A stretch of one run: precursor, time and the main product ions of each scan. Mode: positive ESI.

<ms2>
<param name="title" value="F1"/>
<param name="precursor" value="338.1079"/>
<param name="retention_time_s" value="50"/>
<mass>70.0655 71.0500 96.0625 104.9943 115.0865 116.0707 158.0916 203.1503 206.0914 236.9901 250.1064 251.1103 338.1076</mass>
<abundance>16 5 6 5 7 10 6 7 6 6 8 16 100</abundance>
</ms2>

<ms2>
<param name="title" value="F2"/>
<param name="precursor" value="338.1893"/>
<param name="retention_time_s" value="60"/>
<mass>63.0401 72.0810 116.0699 136.0760 209.0926 251.1113 256.8814 316.0182 338.1906</mass>
<abundance>11 18 15 13 12 25 12 19 100</abundance>
</ms2>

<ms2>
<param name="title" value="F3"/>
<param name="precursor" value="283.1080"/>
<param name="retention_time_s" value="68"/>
<mass>194.0636 203.0867 219.1097 251.7548 283.1106</mass>
<abundance>11 14 20 11 100</abundance>
</ms2>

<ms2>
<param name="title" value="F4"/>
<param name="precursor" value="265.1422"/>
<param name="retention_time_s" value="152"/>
<mass>81.0700 93.0698 95.0854 97.1008 99.0440 105.0699 125.0598 159.1170 161.0962 163.1132 173.1318 175.0755 187.1118 205.1228 207.1010 229.1225 247.1317 265.1415</mass>
<abundance>6 4 8 4 11 5 5 5 5 4 4 4 7 7 11 6 9 100</abundance>
</ms2>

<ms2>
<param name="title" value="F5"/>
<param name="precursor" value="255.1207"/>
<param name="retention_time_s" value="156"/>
<mass>69.0702 99.0433 108.0049 111.0806 136.8192 153.0906 166.8661 210.7747 255.1202</mass>
<abundance>5 5 6 7 6 19 7 6 100</abundance>
</ms2>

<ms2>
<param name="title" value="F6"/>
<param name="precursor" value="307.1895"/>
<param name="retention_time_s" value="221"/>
<mass>71.0495 93.0698 95.0856 99.0441 105.0697 109.0650 119.0854 120.0809 121.0645 121.1009 123.0804 135.0803 151.0746 153.0907 163.1118 181.0490 289.1787 289.2016</mass>
<abundance>50 41 52 73 48 73 56 37 93 53 58 62 39 47 47 80 100 78</abundance>
</ms2>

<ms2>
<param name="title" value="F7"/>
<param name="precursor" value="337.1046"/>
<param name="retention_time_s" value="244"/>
<mass>59.0495 81.0699 93.0697 95.0492 95.0854 97.0647 107.0852 109.0643 119.0857 121.0646 123.0800 125.0594 125.0960 149.0963 163.1117 319.1525 319.1896 337.1047</mass>
<abundance>4 4 4 4 5 3 3 3 4 3 4 3 5 3 3 3 6 100</abundance>
</ms2>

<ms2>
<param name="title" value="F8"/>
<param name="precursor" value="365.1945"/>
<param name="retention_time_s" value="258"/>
<mass>81.0699 84.0809 93.0698 95.0855 99.0441 105.0695 119.0854 121.0651 123.0804 125.0959 127.1117 135.0802 145.1012 163.1117 165.0909 347.1841 347.2236 365.1931</mass>
<abundance>7 9 7 6 7 5 8 7 6 5 5 5 5 6 4 7 5 100</abundance>
</ms2>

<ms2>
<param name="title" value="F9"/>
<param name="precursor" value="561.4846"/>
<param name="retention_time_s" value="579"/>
<mass>59.0496 69.0483 81.0700 95.0853 206.1989 390.0841</mass>
<abundance>100 39 84 61 49 46</abundance>
</ms2>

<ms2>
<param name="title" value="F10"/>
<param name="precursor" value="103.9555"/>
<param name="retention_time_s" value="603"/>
<mass>58.8959 60.0814 62.9294</mass>
<abundance>4 7 100</abundance>
</ms2>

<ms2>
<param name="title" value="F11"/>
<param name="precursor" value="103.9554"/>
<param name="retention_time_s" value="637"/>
<mass>51.2910 53.9470 58.4031 62.9295 63.1771 63.4476 70.4190 74.2860 79.5395 82.7194</mass>
<abundance>4 4 4 100 5 5 5 5 5 4</abundance>
</ms2>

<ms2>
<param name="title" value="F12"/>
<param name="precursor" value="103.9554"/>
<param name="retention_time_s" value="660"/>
<mass>51.1127 62.9294 70.2637 87.1574</mass>
<abundance>2 100 2 2</abundance>
</ms2>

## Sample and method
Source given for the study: environmental samples
Instrument: Q Exactive
Preparation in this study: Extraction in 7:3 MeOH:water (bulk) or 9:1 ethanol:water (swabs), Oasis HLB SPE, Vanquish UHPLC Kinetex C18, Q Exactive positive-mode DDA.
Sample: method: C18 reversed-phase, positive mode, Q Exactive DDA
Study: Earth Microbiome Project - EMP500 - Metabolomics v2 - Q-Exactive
